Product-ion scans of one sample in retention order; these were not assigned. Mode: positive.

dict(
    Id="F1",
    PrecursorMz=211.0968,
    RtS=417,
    ms2={86.0760: 24, 87.0785: 6, 98.0378: 8, 98.0762: 3, 100.0426: 1, 105.0101: 2, 113.0651: 1, 114.0626: 5, 122.0546: 2, 125.0426: 2, 127.0621: 2, 138.0987: 2, 152.9095: 3, 154.0388: 4, 154.1335: 1, 155.1191: 2, 165.0720: 2, 167.0234: 1, 168.0433: 2, 183.1089: 7, 211.0976: 100}
)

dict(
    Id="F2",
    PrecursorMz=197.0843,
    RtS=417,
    ms2={83.0279: 1, 98.0340: 7, 99.0788: 2, 122.0700: 2, 123.0139: 2, 124.0841: 3, 136.8988: 2, 141.1070: 2, 149.0836: 2, 153.0258: 2, 154.0856: 1, 156.0412: 2, 169.0941: 13, 170.9235: 2, 172.9188: 3, 180.0639: 2, 181.0636: 3, 185.9755: 2, 187.9208: 2, 197.0848: 100}
)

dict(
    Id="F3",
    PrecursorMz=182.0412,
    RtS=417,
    ms2={117.0373: 8, 125.0396: 6, 135.0604: 6, 136.0775: 8, 139.0154: 4, 152.0716: 8, 153.1051: 6, 155.0715: 6, 155.9408: 4, 164.0357: 23, 169.0157: 9, 182.0422: 100}
)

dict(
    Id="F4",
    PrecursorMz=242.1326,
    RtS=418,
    ms2={85.0222: 10, 86.0769: 8, 87.0275: 8, 110.0667: 6, 114.0674: 5, 129.0661: 9, 141.0700: 26, 142.0734: 10, 152.1100: 10, 164.0547: 9, 170.0636: 6, 180.0998: 6, 181.0529: 9, 181.0986: 6, 197.1144: 5, 200.0236: 5, 200.1959: 5, 214.9744: 7, 217.0889: 6, 225.1102: 100, 226.1104: 6, 242.1340: 81}
)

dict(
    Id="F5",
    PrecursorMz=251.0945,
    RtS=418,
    ms2={82.0312: 20, 84.0198: 8, 86.0772: 11, 110.0463: 44, 111.0493: 12, 118.0391: 6, 120.0627: 8, 123.0255: 6, 160.9227: 5, 166.0102: 7, 167.0229: 4, 178.0955: 8, 179.0654: 8, 183.1055: 5, 191.9500: 5, 195.0645: 4, 211.0987: 8, 223.0573: 4, 223.1103: 6, 235.0699: 8, 245.0782: 5, 251.0938: 100}
)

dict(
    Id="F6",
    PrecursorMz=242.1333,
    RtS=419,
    ms2={83.0651: 10, 84.0606: 47, 86.0753: 12, 96.0580: 8, 113.0111: 18, 114.0530: 8, 126.0991: 8, 128.0809: 7, 141.0709: 28, 152.1092: 7, 154.0299: 11, 168.8329: 7, 170.0656: 10, 174.0180: 7, 184.8541: 7, 197.1229: 14, 198.1256: 9, 210.0563: 8, 225.1094: 100, 226.1048: 15, 234.0681: 11, 242.1325: 86}
)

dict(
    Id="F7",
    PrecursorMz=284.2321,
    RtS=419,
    ms2={84.0625: 6, 85.0804: 3, 87.0811: 6, 88.0555: 10, 103.0360: 4, 110.0468: 15, 115.9378: 6, 116.9459: 4, 118.9363: 6, 126.0488: 5, 137.0509: 6, 163.0872: 4, 176.0533: 7, 177.0635: 3, 198.0362: 5, 228.8495: 6, 238.8273: 3, 258.0941: 3, 259.8185: 4, 268.0445: 7, 280.8438: 4, 284.2342: 100}
)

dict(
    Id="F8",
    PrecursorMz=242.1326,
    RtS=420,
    ms2={86.0754: 10, 113.0726: 4, 141.0697: 23, 142.0745: 11, 152.1093: 12, 154.0400: 10, 170.9966: 10, 184.8483: 7, 196.9273: 10, 197.1257: 5, 210.9421: 9, 225.1086: 57, 225.8401: 8, 242.1333: 100}
)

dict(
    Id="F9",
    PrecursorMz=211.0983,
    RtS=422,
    ms2={86.0771: 15, 96.0545: 1, 97.0391: 3, 98.0360: 6, 107.0578: 2, 114.0658: 6, 124.0594: 2, 127.0563: 4, 130.0767: 2, 139.0486: 3, 154.0375: 7, 155.1290: 1, 165.0543: 1, 168.1024: 2, 171.1014: 3, 183.1105: 3, 193.0523: 2, 211.0979: 100}
)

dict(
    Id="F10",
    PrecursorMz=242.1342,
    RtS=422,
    ms2={84.0601: 11, 86.0787: 15, 96.0575: 4, 112.0474: 8, 113.0035: 5, 113.0823: 4, 129.0739: 6, 141.0697: 10, 142.0787: 5, 152.1119: 5, 154.0407: 5, 162.8647: 5, 171.9521: 6, 180.0656: 6, 181.0544: 8, 198.1258: 4, 200.9054: 4, 212.0685: 4, 225.1100: 88, 226.1129: 4, 227.0751: 4, 242.1337: 100}
)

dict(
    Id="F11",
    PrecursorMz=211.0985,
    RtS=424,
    ms2={81.0268: 2, 86.0776: 19, 98.0361: 3, 111.0665: 2, 114.0656: 3, 119.0248: 2, 128.0409: 2, 138.0986: 7, 153.0399: 2, 154.0402: 7, 155.0422: 3, 155.1163: 2, 183.1086: 10, 211.0973: 100}
)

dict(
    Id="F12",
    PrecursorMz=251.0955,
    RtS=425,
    ms2={82.0355: 5, 86.0740: 7, 98.0369: 6, 110.0473: 23, 111.0501: 6, 134.0316: 6, 151.0365: 5, 179.0975: 4, 180.9300: 7, 191.0574: 4, 194.0911: 7, 207.0468: 7, 211.0961: 5, 217.0883: 3, 223.1161: 11, 227.8513: 4, 236.0829: 4, 246.8538: 4, 251.0948: 100}
)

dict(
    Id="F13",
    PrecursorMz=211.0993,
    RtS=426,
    ms2={80.0314: 2, 84.0631: 3, 86.0750: 13, 87.0816: 2, 98.0387: 12, 114.0677: 3, 127.0573: 3, 138.1043: 6, 152.0386: 2, 154.0397: 4, 155.1159: 2, 156.1238: 2, 169.0659: 2, 169.9375: 2, 183.1153: 8, 192.0190: 2, 211.0986: 100}
)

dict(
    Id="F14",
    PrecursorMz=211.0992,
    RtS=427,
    ms2={86.0785: 12, 98.0385: 7, 110.0480: 2, 114.0632: 1, 115.0692: 2, 122.0582: 1, 125.0425: 1, 138.1000: 1, 139.0025: 1, 152.0371: 2, 154.0360: 4, 155.1189: 2, 167.0840: 2, 170.0439: 1, 184.1097: 2, 185.1230: 2, 188.0710: 2, 193.0379: 1, 194.0745: 1, 211.0984: 100}
)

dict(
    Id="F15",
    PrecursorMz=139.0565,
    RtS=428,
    ms2={80.0334: 11, 86.0401: 12, 109.0510: 28, 110.0515: 8, 115.9372: 10, 120.0262: 12, 121.0478: 8, 139.0571: 100}
)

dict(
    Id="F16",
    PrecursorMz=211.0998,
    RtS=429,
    ms2={86.0782: 12, 98.0388: 4, 99.0649: 2, 114.0384: 2, 126.0469: 2, 127.0581: 3, 138.1020: 5, 147.0799: 2, 154.0430: 10, 155.0396: 2, 155.1227: 8, 165.1117: 3, 183.0758: 1, 183.1095: 5, 191.9347: 2, 193.0286: 1, 211.0998: 100}
)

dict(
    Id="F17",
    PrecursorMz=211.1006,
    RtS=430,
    ms2={86.0782: 15, 98.0383: 14, 108.0700: 2, 114.0669: 7, 115.0627: 3, 116.0805: 3, 137.0370: 2, 138.0940: 2, 154.0468: 6, 154.1520: 2, 168.1197: 2, 183.0856: 2, 183.1121: 5, 193.1027: 2, 211.0997: 100}
)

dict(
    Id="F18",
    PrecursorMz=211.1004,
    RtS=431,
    ms2={83.0325: 2, 86.0767: 13, 98.0367: 6, 99.9165: 2, 113.0459: 2, 114.0596: 3, 119.0389: 3, 127.0588: 2, 153.0312: 2, 154.0410: 8, 155.1236: 4, 156.1302: 2, 165.0406: 2, 165.0655: 2, 165.1116: 2, 167.1195: 2, 183.1110: 7, 185.1279: 2, 190.0702: 2, 194.0772: 2, 209.0807: 2, 211.0996: 100}
)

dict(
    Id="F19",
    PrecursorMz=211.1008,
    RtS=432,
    ms2={86.0765: 16, 87.0831: 3, 97.0415: 1, 98.0385: 5, 114.0676: 5, 138.0928: 3, 139.0219: 2, 146.9635: 2, 147.0626: 2, 154.9408: 1, 155.1214: 2, 164.0348: 1, 168.0431: 1, 171.0746: 2, 183.1110: 4, 184.1133: 2, 185.0279: 1, 185.1003: 1, 194.0377: 2, 196.0303: 2, 209.0814: 2, 211.1010: 100}
)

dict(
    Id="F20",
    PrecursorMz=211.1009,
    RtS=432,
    ms2={82.0487: 2, 86.0786: 26, 87.0827: 3, 97.0445: 3, 98.0410: 3, 100.0513: 3, 110.0639: 2, 114.0657: 7, 127.0644: 6, 137.0398: 4, 138.0995: 5, 153.0310: 4, 154.0407: 4, 155.1177: 2, 168.1108: 3, 169.0419: 3, 183.0963: 6, 183.1253: 3, 184.1165: 3, 211.1001: 100}
)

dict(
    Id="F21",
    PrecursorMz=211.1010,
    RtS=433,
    ms2={86.0771: 19, 87.0818: 3, 98.0398: 14, 99.0434: 3, 114.0676: 8, 127.0596: 4, 132.9576: 2, 136.0195: 2, 138.0952: 2, 139.0760: 3, 139.0983: 2, 153.0357: 3, 154.0443: 4, 155.1321: 4, 183.0891: 4, 183.1123: 8, 194.0790: 3, 209.0822: 2, 211.1008: 100}
)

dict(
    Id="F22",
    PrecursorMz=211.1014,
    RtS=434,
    ms2={86.0780: 13, 98.0367: 9, 114.0692: 2, 138.0929: 2, 140.0201: 2, 153.9231: 1, 154.0410: 5, 156.2044: 1, 168.1247: 2, 170.1627: 3, 182.0812: 2, 183.1097: 6, 184.1142: 4, 185.1288: 3, 208.9758: 2, 211.1013: 100}
)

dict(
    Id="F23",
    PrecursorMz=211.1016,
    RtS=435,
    ms2={86.0774: 14, 98.0371: 2, 114.0665: 8, 123.0654: 2, 127.0566: 3, 138.1003: 4, 139.0685: 2, 140.1159: 2, 141.0999: 1, 149.0840: 2, 154.0400: 8, 159.9040: 2, 166.0750: 1, 167.1133: 2, 168.0430: 2, 168.1052: 1, 181.1227: 2, 183.1130: 4, 185.1267: 1, 194.0780: 1, 211.1010: 100}
)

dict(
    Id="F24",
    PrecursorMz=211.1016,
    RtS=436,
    ms2={86.0776: 16, 87.0832: 1, 96.0622: 3, 98.0374: 3, 103.9518: 1, 110.0381: 2, 126.0531: 2, 127.0532: 2, 138.1034: 1, 139.9306: 2, 150.0355: 2, 153.0295: 2, 154.0160: 1, 154.0382: 5, 155.1253: 2, 165.1128: 3, 183.1062: 5, 189.0471: 2, 209.0883: 2, 211.1015: 100}
)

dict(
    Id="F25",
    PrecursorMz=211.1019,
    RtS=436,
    ms2={86.0781: 22, 87.0809: 4, 97.0458: 7, 98.0396: 9, 99.0404: 7, 112.0008: 2, 114.0654: 6, 126.0492: 4, 138.1022: 3, 139.1012: 3, 140.1137: 3, 140.1314: 4, 151.0341: 4, 154.0436: 9, 155.0531: 3, 155.1242: 4, 164.0754: 3, 166.0568: 4, 183.1118: 16, 184.1193: 3, 211.1006: 100}
)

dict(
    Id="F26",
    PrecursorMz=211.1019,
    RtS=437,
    ms2={86.0778: 11, 98.0378: 3, 99.0406: 2, 106.9392: 1, 114.0678: 4, 125.0448: 2, 126.0851: 2, 126.1093: 1, 127.0538: 1, 137.0464: 2, 137.0809: 2, 138.0979: 4, 154.0245: 1, 155.0451: 2, 155.1204: 2, 164.0932: 2, 167.0885: 2, 183.1140: 6, 211.1025: 100}
)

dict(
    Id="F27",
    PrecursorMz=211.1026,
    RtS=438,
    ms2={86.0783: 22, 87.0772: 2, 98.0427: 4, 114.0702: 3, 121.0467: 2, 134.0670: 2, 154.0435: 8, 155.0362: 2, 183.1133: 5, 185.0717: 3, 188.9219: 1, 194.0776: 1, 211.1016: 100}
)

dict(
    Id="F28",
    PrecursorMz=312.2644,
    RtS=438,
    ms2={81.0527: 2, 88.0563: 20, 110.0411: 3, 120.0552: 5, 130.1160: 2, 151.0796: 2, 156.0430: 2, 170.9435: 2, 179.0269: 3, 182.0418: 2, 185.0356: 2, 201.9232: 2, 210.0635: 2, 265.0863: 2, 280.0236: 1, 310.2463: 3, 312.2646: 100}
)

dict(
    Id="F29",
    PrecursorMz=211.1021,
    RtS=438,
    ms2={86.0626: 2, 86.0771: 11, 98.0374: 9, 110.0358: 2, 111.0568: 2, 114.0681: 4, 127.0080: 2, 133.0495: 1, 138.0985: 5, 139.1030: 2, 153.0359: 1, 154.0472: 6, 155.0575: 1, 155.1246: 2, 168.1020: 2, 171.0822: 2, 182.0800: 2, 183.1121: 8, 211.1015: 100}
)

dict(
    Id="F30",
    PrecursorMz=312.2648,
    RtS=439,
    ms2={88.0569: 13, 89.0597: 1, 99.0227: 1, 108.0194: 1, 128.9303: 1, 170.0612: 1, 175.0144: 1, 181.0378: 1, 181.1105: 1, 184.9550: 1, 227.9273: 1, 237.0576: 1, 247.0568: 1, 270.2098: 1, 270.2298: 1, 278.8701: 1, 282.9238: 1, 290.7813: 1, 292.0607: 1, 301.0880: 1, 310.2495: 2, 312.2660: 100}
)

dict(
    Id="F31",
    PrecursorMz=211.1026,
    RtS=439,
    ms2={86.0786: 25, 98.0247: 3, 98.0409: 11, 100.0528: 4, 114.0667: 3, 125.0442: 2, 138.1017: 5, 144.0178: 2, 153.0400: 2, 154.0440: 3, 155.1279: 3, 183.1104: 7, 185.1407: 2, 194.0776: 2, 211.1028: 100}
)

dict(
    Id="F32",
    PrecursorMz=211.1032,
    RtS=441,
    ms2={81.0372: 3, 86.0794: 16, 87.0834: 4, 97.0825: 2, 98.0398: 3, 114.0665: 17, 125.0477: 4, 125.0721: 3, 126.0508: 4, 138.1003: 5, 150.0626: 4, 154.0481: 5, 155.0591: 4, 164.1074: 2, 166.0588: 3, 167.1264: 5, 182.0490: 2, 183.1140: 12, 184.1145: 2, 211.1023: 100}
)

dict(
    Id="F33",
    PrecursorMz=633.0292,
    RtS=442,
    ms2={206.9923: 3, 223.0161: 2, 224.0156: 3, 225.0009: 2, 225.9964: 4, 226.9965: 3, 235.0579: 2, 245.8504: 2, 287.9453: 2, 301.0010: 2, 355.0049: 5, 356.0001: 4, 357.0030: 3, 359.9699: 3, 368.0596: 2, 370.9876: 2, 371.0333: 4, 372.0265: 3, 373.0291: 7, 374.0242: 3, 446.0493: 2, 633.0285: 100}
)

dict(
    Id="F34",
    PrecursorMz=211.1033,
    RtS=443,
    ms2={86.0780: 16, 98.0417: 8, 99.0488: 2, 110.0368: 4, 114.0658: 4, 122.0566: 2, 138.0997: 4, 152.0772: 3, 153.0272: 2, 154.0425: 6, 155.1204: 4, 156.1277: 2, 168.1024: 1, 183.1115: 7, 184.1127: 1, 195.0727: 3, 196.0575: 3, 211.1021: 100}
)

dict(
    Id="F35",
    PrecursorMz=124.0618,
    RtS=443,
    ms2={82.9317: 7, 95.0321: 8, 97.0510: 6, 106.0425: 7, 108.0183: 3, 115.9482: 4, 124.0618: 100}
)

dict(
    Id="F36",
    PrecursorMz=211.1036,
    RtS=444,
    ms2={75.8990: 1, 86.0798: 10, 98.0393: 2, 109.0367: 2, 114.0679: 6, 135.0877: 2, 138.0994: 4, 153.0391: 1, 154.0559: 2, 181.0880: 2, 183.0754: 2, 183.1121: 4, 194.0806: 2, 211.1033: 100}
)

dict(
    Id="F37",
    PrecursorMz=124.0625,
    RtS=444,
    ms2={79.0351: 8, 102.9349: 5, 124.0615: 100}
)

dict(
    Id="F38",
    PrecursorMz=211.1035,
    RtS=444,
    ms2={82.0525: 2, 86.0631: 3, 86.0791: 11, 98.0400: 8, 99.0462: 3, 114.0667: 3, 125.0486: 2, 129.0790: 3, 136.0481: 4, 138.0229: 2, 138.0967: 2, 150.0611: 2, 153.0361: 2, 155.0538: 2, 155.1271: 2, 166.0908: 3, 169.9921: 3, 183.1127: 12, 183.1369: 2, 193.0971: 2, 194.9945: 3, 211.1040: 100}
)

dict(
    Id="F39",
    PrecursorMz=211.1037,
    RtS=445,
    ms2={84.0653: 2, 86.0770: 5, 98.0406: 14, 100.0921: 3, 113.0466: 4, 114.0701: 3, 124.0920: 3, 127.0628: 2, 129.0707: 2, 137.0532: 2, 138.1010: 4, 139.0352: 3, 140.1141: 4, 154.0322: 2, 155.1212: 6, 163.0803: 2, 167.1316: 1, 171.0798: 2, 183.0658: 2, 183.1149: 3, 195.0545: 3, 211.1027: 100}
)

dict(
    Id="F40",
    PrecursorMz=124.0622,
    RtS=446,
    ms2={79.0354: 9, 106.0525: 13, 107.0529: 8, 115.9455: 11, 124.0625: 100}
)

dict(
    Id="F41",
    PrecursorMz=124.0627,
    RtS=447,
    ms2={115.9536: 8, 124.0652: 100}
)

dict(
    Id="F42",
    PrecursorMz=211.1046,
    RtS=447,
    ms2={86.0794: 17, 87.0837: 5, 98.0388: 7, 99.0411: 3, 110.0384: 2, 114.0685: 6, 125.0392: 2, 127.0590: 2, 137.0457: 2, 138.1005: 4, 148.9350: 1, 154.0426: 13, 166.0954: 2, 183.1145: 7, 184.1151: 4, 185.1192: 1, 186.0392: 1, 194.0471: 3, 194.0791: 2, 211.1040: 100}
)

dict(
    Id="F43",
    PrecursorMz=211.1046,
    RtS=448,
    ms2={86.0801: 15, 98.0459: 3, 114.0671: 5, 115.0714: 1, 138.1007: 3, 148.9120: 2, 154.0429: 5, 155.1264: 2, 166.1029: 2, 183.1124: 9, 211.1032: 100}
)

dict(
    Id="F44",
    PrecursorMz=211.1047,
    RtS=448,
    ms2={86.0790: 26, 87.0849: 3, 114.0670: 5, 134.9972: 3, 136.0358: 2, 138.1005: 6, 139.9753: 4, 155.1244: 4, 168.0907: 3, 168.9467: 2, 170.9184: 2, 183.1185: 7, 184.1200: 3, 193.0954: 2, 211.1050: 100}
)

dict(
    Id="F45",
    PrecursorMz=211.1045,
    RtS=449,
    ms2={86.0812: 23, 87.0888: 2, 98.0438: 6, 110.0406: 3, 114.0691: 4, 127.0603: 2, 154.0455: 5, 155.1242: 3, 156.1276: 2, 165.0444: 2, 183.1205: 6, 194.0773: 2, 205.1001: 2, 211.1048: 100}
)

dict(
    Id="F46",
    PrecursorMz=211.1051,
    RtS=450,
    ms2={86.0786: 22, 98.0412: 9, 110.0373: 3, 114.0717: 3, 135.0661: 3, 138.1023: 3, 151.0421: 3, 151.1177: 2, 153.0374: 5, 154.0459: 6, 155.0454: 4, 166.0891: 2, 177.1283: 2, 183.1148: 9, 185.0362: 4, 194.0809: 2, 211.1056: 100}
)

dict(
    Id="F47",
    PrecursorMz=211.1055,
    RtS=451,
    ms2={86.0774: 14, 98.0416: 11, 114.0697: 2, 115.0690: 3, 127.0665: 2, 129.1521: 1, 139.1028: 1, 152.0466: 2, 168.1049: 3, 183.1142: 8, 195.0930: 2, 200.9258: 1, 211.1062: 100}
)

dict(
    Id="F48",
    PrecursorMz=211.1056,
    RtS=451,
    ms2={86.0795: 14, 87.0903: 2, 98.0399: 9, 110.0405: 3, 112.0651: 2, 114.0678: 3, 127.0641: 2, 138.0723: 1, 140.1114: 2, 146.0500: 2, 154.0432: 3, 155.1243: 2, 171.0876: 2, 172.0544: 2, 183.1194: 4, 211.1054: 100}
)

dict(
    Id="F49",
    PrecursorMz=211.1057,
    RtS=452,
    ms2={86.0796: 11, 91.9439: 1, 98.0398: 8, 99.0467: 3, 109.0697: 3, 138.1016: 4, 140.0405: 2, 150.0775: 2, 154.0484: 5, 155.0503: 2, 155.1289: 3, 166.9536: 2, 168.0581: 2, 168.1044: 3, 183.1127: 7, 184.1192: 2, 192.0683: 2, 194.0817: 4, 211.1052: 100}
)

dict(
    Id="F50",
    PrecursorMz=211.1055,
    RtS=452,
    ms2={86.0794: 13, 87.0766: 2, 98.0409: 7, 107.0425: 2, 138.0826: 1, 138.0995: 4, 152.0429: 2, 154.0466: 8, 155.0490: 3, 155.1257: 2, 156.1279: 2, 156.1900: 1, 162.9772: 2, 167.1112: 2, 168.1035: 3, 173.1061: 2, 181.1087: 2, 183.1199: 9, 184.1209: 2, 194.0744: 2, 196.0950: 4, 211.1068: 100}
)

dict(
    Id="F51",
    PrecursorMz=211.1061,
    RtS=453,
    ms2={84.0275: 2, 86.0788: 14, 98.0378: 3, 108.0215: 3, 109.0820: 2, 114.0407: 4, 114.0697: 10, 126.0273: 2, 127.0619: 2, 138.1031: 3, 148.0438: 2, 150.0395: 2, 154.0480: 10, 167.0303: 3, 168.0994: 2, 183.1148: 4, 184.1207: 2, 185.1296: 4, 194.0294: 1, 211.1057: 100}
)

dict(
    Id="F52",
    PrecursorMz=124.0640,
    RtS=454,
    ms2={123.0716: 16, 124.0636: 100}
)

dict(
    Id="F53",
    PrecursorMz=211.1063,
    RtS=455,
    ms2={86.0802: 11, 98.0406: 12, 136.0149: 2, 140.1012: 1, 146.0526: 2, 153.0390: 2, 154.0427: 2, 155.0494: 2, 155.1151: 2, 156.0959: 2, 165.1061: 4, 166.0868: 4, 167.0506: 2, 167.1228: 2, 176.0671: 2, 179.0215: 2, 180.0415: 3, 183.1134: 6, 183.1411: 3, 194.0879: 3, 211.1063: 100}
)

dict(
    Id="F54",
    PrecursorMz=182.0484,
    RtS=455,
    ms2={99.0366: 5, 111.0401: 8, 123.0907: 11, 127.0985: 8, 140.0432: 26, 140.0692: 8, 141.0508: 6, 153.1260: 10, 155.0809: 9, 156.9469: 8, 163.0329: 7, 164.0397: 5, 165.1600: 7, 167.0410: 10, 182.0468: 100}
)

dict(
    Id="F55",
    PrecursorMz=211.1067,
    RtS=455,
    ms2={86.0811: 19, 97.0436: 2, 98.0261: 4, 98.0418: 10, 114.0710: 5, 127.0646: 2, 129.0769: 3, 134.0711: 3, 138.0065: 3, 139.1054: 3, 140.1175: 2, 151.0028: 3, 151.0368: 3, 153.0371: 3, 154.0304: 2, 155.1269: 2, 156.1358: 2, 164.0397: 2, 169.0447: 2, 183.1130: 9, 209.0806: 3, 211.1069: 100}
)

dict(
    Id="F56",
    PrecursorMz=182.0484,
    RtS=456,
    ms2={122.0350: 9, 127.1036: 8, 136.0905: 15, 138.0452: 10, 139.0678: 12, 140.0443: 7, 151.0620: 11, 153.1144: 17, 155.0893: 17, 159.9141: 8, 161.0706: 11, 164.0192: 5, 164.0548: 13, 165.0433: 5, 171.9524: 11, 177.9902: 8, 182.0498: 100}
)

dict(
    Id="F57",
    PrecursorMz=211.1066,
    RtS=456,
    ms2={86.0795: 11, 86.1103: 1, 96.0360: 2, 98.0414: 12, 114.0692: 3, 138.1033: 6, 140.1134: 2, 154.0445: 9, 155.1348: 6, 165.0255: 1, 169.0575: 2, 183.1185: 6, 184.1237: 2, 185.1170: 1, 195.0697: 2, 209.0878: 2, 211.1059: 100}
)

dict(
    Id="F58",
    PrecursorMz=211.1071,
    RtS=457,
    ms2={83.0724: 4, 86.0810: 13, 98.0398: 10, 99.0453: 3, 110.0541: 3, 111.0946: 2, 114.0693: 7, 135.0888: 2, 138.0976: 4, 154.0477: 4, 155.0465: 3, 155.1249: 4, 167.1220: 3, 170.1503: 2, 183.1145: 9, 194.0740: 3, 211.1069: 100}
)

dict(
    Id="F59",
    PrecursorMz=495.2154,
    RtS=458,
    ms2={104.0538: 8, 116.0481: 9, 135.0920: 6, 154.0320: 7, 162.8777: 8, 186.9435: 8, 207.1068: 9, 209.0370: 7, 224.0308: 5, 233.0814: 6, 240.9742: 6, 284.7685: 7, 323.1354: 7, 332.9955: 6, 339.0461: 8, 351.1486: 9, 366.7421: 7, 421.1029: 6, 474.9997: 6, 479.1986: 6, 492.3047: 6, 495.2118: 100}
)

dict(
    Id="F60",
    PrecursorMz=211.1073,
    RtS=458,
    ms2={83.0758: 4, 86.0824: 21, 98.0428: 14, 99.0457: 9, 114.0690: 12, 122.0565: 4, 126.0549: 3, 138.1040: 4, 140.1327: 4, 154.0559: 6, 162.0872: 4, 166.0015: 3, 166.0947: 3, 180.0587: 3, 183.1033: 3, 184.1215: 3, 187.9268: 3, 193.0623: 3, 199.8084: 2, 211.1068: 100}
)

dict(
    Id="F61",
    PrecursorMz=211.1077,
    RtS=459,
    ms2={83.0657: 4, 86.0806: 13, 87.0844: 2, 98.0409: 8, 99.0535: 2, 114.0709: 7, 123.9062: 2, 126.0432: 2, 138.0976: 2, 139.0144: 2, 140.1167: 2, 154.0384: 2, 155.0621: 2, 155.1273: 11, 166.0915: 2, 168.0517: 2, 183.1164: 5, 186.1453: 2, 189.0304: 3, 192.0656: 3, 194.0864: 3, 211.1081: 100}
)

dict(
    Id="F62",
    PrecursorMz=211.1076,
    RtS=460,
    ms2={86.0808: 20, 98.0410: 12, 114.0676: 2, 124.0553: 2, 127.0620: 2, 135.0941: 2, 138.1071: 4, 140.1175: 2, 154.0463: 1, 154.0950: 2, 164.0802: 2, 168.1059: 2, 168.1332: 3, 176.0365: 1, 183.1161: 3, 184.1224: 2, 211.1089: 100}
)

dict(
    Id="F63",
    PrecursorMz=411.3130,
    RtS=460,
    ms2={81.0556: 5, 84.0293: 5, 99.0995: 4, 109.0811: 100, 110.0850: 25, 113.1135: 5, 127.0885: 13, 138.9572: 5, 148.9838: 4, 156.9412: 4, 178.8716: 6, 185.0103: 6, 240.8391: 5, 252.0737: 6, 267.0213: 4, 267.2219: 8, 303.0623: 4, 318.8304: 4, 367.9099: 4, 393.2995: 7}
)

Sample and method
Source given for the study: Escherichia coli
Acquired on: maXis 4G
Study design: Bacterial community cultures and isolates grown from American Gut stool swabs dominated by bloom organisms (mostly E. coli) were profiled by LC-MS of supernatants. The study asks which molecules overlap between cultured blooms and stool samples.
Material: culture supernatant
Medium: tryptic soy broth
Extract: solid-phase extraction, methanol eluate
Title: AMG Bloom Attack
Accession: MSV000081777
